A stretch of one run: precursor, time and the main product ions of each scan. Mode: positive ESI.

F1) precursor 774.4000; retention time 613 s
689.234: 1.000
716.314: 0.860
687.441: 0.660
756.479: 0.649
757.669: 0.618
714.459: 0.460
717.020: 0.309
711.240: 0.251
658.407: 0.249
731.168: 0.248
690.196: 0.196
697.514: 0.185
730.351: 0.179
654.519: 0.162
744.486: 0.141
622.448: 0.135
467.457: 0.133
738.841: 0.128

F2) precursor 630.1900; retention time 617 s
612.470: 1.000
373.166: 0.528
570.065: 0.486
572.402: 0.484
571.301: 0.424
544.818: 0.338
469.772: 0.335
595.307: 0.328
613.466: 0.287
225.066: 0.277
222.967: 0.273
243.001: 0.248
371.025: 0.237
566.295: 0.227
335.137: 0.208
514.202: 0.193
503.326: 0.192
552.003: 0.177

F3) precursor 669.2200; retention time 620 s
369.182: 1.000
613.268: 0.931
557.206: 0.549
313.120: 0.284
181.026: 0.173
283.110: 0.103
245.093: 0.066
184.074: 0.041
501.141: 0.037
227.048: 0.033
195.041: 0.030
353.189: 0.028
339.171: 0.022
383.196: 0.021

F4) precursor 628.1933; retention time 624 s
184.073: 1.000
133.087: 0.094
596.505: 0.046
268.090: 0.042
242.218: 0.042
589.008: 0.039
270.018: 0.038
170.854: 0.037
451.270: 0.037
295.975: 0.036
121.130: 0.035

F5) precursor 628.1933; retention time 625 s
611.482: 1.000
610.419: 0.404
543.163: 0.367
184.011: 0.363
570.314: 0.343
415.250: 0.281
568.722: 0.220
592.219: 0.197
567.681: 0.099
462.170: 0.076
371.049: 0.076
512.009: 0.073
132.974: 0.068
564.994: 0.065
600.082: 0.061
542.453: 0.058
583.769: 0.058
607.172: 0.055

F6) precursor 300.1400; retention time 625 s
283.253: 1.000
282.124: 0.685
258.191: 0.172
265.155: 0.171
230.288: 0.167
215.010: 0.157
241.126: 0.149
243.084: 0.116
255.196: 0.090
215.970: 0.078
185.051: 0.077
242.194: 0.074
264.320: 0.072
225.271: 0.070
187.207: 0.053
199.108: 0.053
167.914: 0.051
254.309: 0.041

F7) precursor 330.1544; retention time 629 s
312.327: 1.000
270.127: 0.858
186.075: 0.448
268.312: 0.323
245.001: 0.240
207.181: 0.237
256.294: 0.212
258.093: 0.210
272.224: 0.204
313.159: 0.188
294.177: 0.186
145.074: 0.161
311.296: 0.154
288.916: 0.141
273.004: 0.128
284.184: 0.094
274.248: 0.082
253.029: 0.071

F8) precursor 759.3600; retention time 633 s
701.378: 1.000
700.619: 0.053
699.318: 0.044
703.393: 0.037
674.710: 0.036
741.573: 0.035
702.233: 0.030
683.686: 0.026
673.905: 0.026
722.856: 0.020
742.615: 0.020

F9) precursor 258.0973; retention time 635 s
241.225: 1.000
240.199: 0.935
200.013: 0.467
184.169: 0.167
153.072: 0.154
198.036: 0.149
217.029: 0.134
90.047: 0.119
133.046: 0.118
223.264: 0.111
229.190: 0.105
217.917: 0.097
128.169: 0.094
174.019: 0.091
199.036: 0.083
168.179: 0.081
88.119: 0.060
183.172: 0.054

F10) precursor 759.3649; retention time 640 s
726.343: 1.000
727.343: 0.565
458.219: 0.460
358.167: 0.438
357.165: 0.369
457.217: 0.256
670.280: 0.249
459.219: 0.170
671.280: 0.127
359.165: 0.119
269.060: 0.090
702.306: 0.090
426.193: 0.083
301.102: 0.083
295.109: 0.073
302.104: 0.059
287.086: 0.056
759.370: 0.053

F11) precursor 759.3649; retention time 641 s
726.431: 1.000
727.402: 0.572
702.385: 0.318
701.403: 0.181
703.358: 0.166
458.234: 0.078
725.542: 0.060
457.272: 0.053
670.364: 0.035
459.199: 0.034
505.199: 0.022

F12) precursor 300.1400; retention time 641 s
283.128: 1.000
281.967: 0.405
242.152: 0.195
89.103: 0.133
240.961: 0.133
262.009: 0.096
168.172: 0.091
186.042: 0.086
264.093: 0.085
240.074: 0.082
199.136: 0.078
86.117: 0.074
255.322: 0.072
72.095: 0.060
118.097: 0.059
221.979: 0.047
259.317: 0.041
206.197: 0.041

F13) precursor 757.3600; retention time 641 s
725.340: 1.000
457.217: 0.407
357.165: 0.283
757.366: 0.231
669.277: 0.201
701.304: 0.142
425.191: 0.065
301.102: 0.038
295.109: 0.036
269.060: 0.030
287.086: 0.026

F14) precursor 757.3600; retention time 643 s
725.338: 1.000
701.271: 0.318
457.166: 0.103
669.272: 0.036
726.277: 0.024

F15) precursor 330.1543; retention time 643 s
330.155: 1.000
186.058: 0.197
145.105: 0.111
120.132: 0.082
258.098: 0.018

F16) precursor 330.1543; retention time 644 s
298.300: 1.000
88.087: 0.510
297.303: 0.060
312.311: 0.035
87.123: 0.032
186.155: 0.027
270.292: 0.022

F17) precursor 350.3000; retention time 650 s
350.304: 1.000
171.104: 0.525
218.129: 0.464
143.058: 0.033
144.168: 0.031
115.064: 0.018
332.304: 0.016

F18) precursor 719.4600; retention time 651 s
702.266: 1.000
646.323: 0.170
663.283: 0.057
661.386: 0.056
645.353: 0.043
534.307: 0.038
664.388: 0.037
191.192: 0.035
192.095: 0.023
533.114: 0.020

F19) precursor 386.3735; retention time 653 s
368.230: 1.000
369.172: 0.825
350.386: 0.632
328.286: 0.519
370.047: 0.201
351.269: 0.187
175.054: 0.179
331.354: 0.150
293.996: 0.142
382.406: 0.137
317.998: 0.119
141.182: 0.111
269.291: 0.111
211.129: 0.098
186.195: 0.087
130.150: 0.082
309.112: 0.079
333.255: 0.078

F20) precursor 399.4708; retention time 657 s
299.164: 1.000
376.449: 0.183
199.118: 0.168
115.042: 0.164
381.345: 0.099
255.253: 0.093
146.180: 0.089
353.247: 0.084
296.356: 0.083
382.233: 0.058
300.268: 0.045
343.182: 0.040
357.058: 0.036
129.150: 0.035
361.272: 0.026
184.108: 0.021

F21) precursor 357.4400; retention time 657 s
310.299: 1.000
339.319: 0.746
311.349: 0.558

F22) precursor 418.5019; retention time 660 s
358.445: 1.000
376.456: 0.186
377.459: 0.053

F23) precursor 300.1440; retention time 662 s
283.251: 1.000
282.317: 0.760
168.017: 0.186
240.141: 0.184
212.214: 0.183
281.173: 0.181
187.116: 0.169
218.113: 0.139
242.162: 0.119
241.026: 0.115
182.065: 0.095
245.270: 0.089
106.119: 0.088
242.880: 0.079
170.039: 0.070
265.110: 0.061
207.182: 0.053
206.199: 0.052

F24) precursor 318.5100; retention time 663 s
111.137: 1.000
127.140: 0.408
143.149: 0.288
92.080: 0.090
96.093: 0.090
164.130: 0.052
287.735: 0.052
236.751: 0.045

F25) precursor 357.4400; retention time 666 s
357.438: 1.000
311.314: 0.005

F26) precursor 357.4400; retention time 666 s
339.181: 1.000
265.293: 0.494
283.258: 0.461
311.158: 0.456
297.291: 0.225
301.144: 0.197
247.143: 0.194
340.213: 0.158
321.198: 0.151
315.153: 0.148
269.152: 0.125
298.116: 0.125
254.901: 0.123
137.122: 0.123
115.136: 0.113
325.339: 0.111
341.153: 0.089
299.027: 0.087

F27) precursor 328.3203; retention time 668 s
255.264: 1.000
100.133: 0.415
311.348: 0.089
310.360: 0.034

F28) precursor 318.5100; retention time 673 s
79.061: 1.000
192.172: 0.723
246.294: 0.527
208.145: 0.481
198.238: 0.459
260.161: 0.440
122.005: 0.353
301.180: 0.332
180.044: 0.323
259.226: 0.301
99.039: 0.300
128.082: 0.292
277.328: 0.262
76.938: 0.262
300.064: 0.257

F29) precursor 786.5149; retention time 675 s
533.252: 1.000
374.268: 0.199
568.306: 0.198
769.616: 0.190
768.548: 0.179
727.610: 0.144
701.312: 0.141
730.522: 0.134
728.806: 0.121
629.549: 0.096
741.455: 0.091
750.338: 0.083
435.305: 0.070
501.458: 0.068
311.350: 0.059
705.722: 0.059
468.521: 0.055
748.465: 0.054

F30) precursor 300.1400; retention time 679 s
282.341: 1.000
283.242: 0.973
239.990: 0.922
258.163: 0.267
244.997: 0.241
254.175: 0.205
266.309: 0.200
225.137: 0.165
226.217: 0.145
241.013: 0.130
258.840: 0.121
177.184: 0.115
283.925: 0.102
187.826: 0.096
242.932: 0.079
264.070: 0.076
207.155: 0.070
230.215: 0.061

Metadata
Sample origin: Homo sapiens
Instrument: LTQ Velos ETD
This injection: method: lipidomics LC-MS/MS positive mode; material: cerebrospinal fluid; clinical group: reference population (no known metabolic disease)
Dataset: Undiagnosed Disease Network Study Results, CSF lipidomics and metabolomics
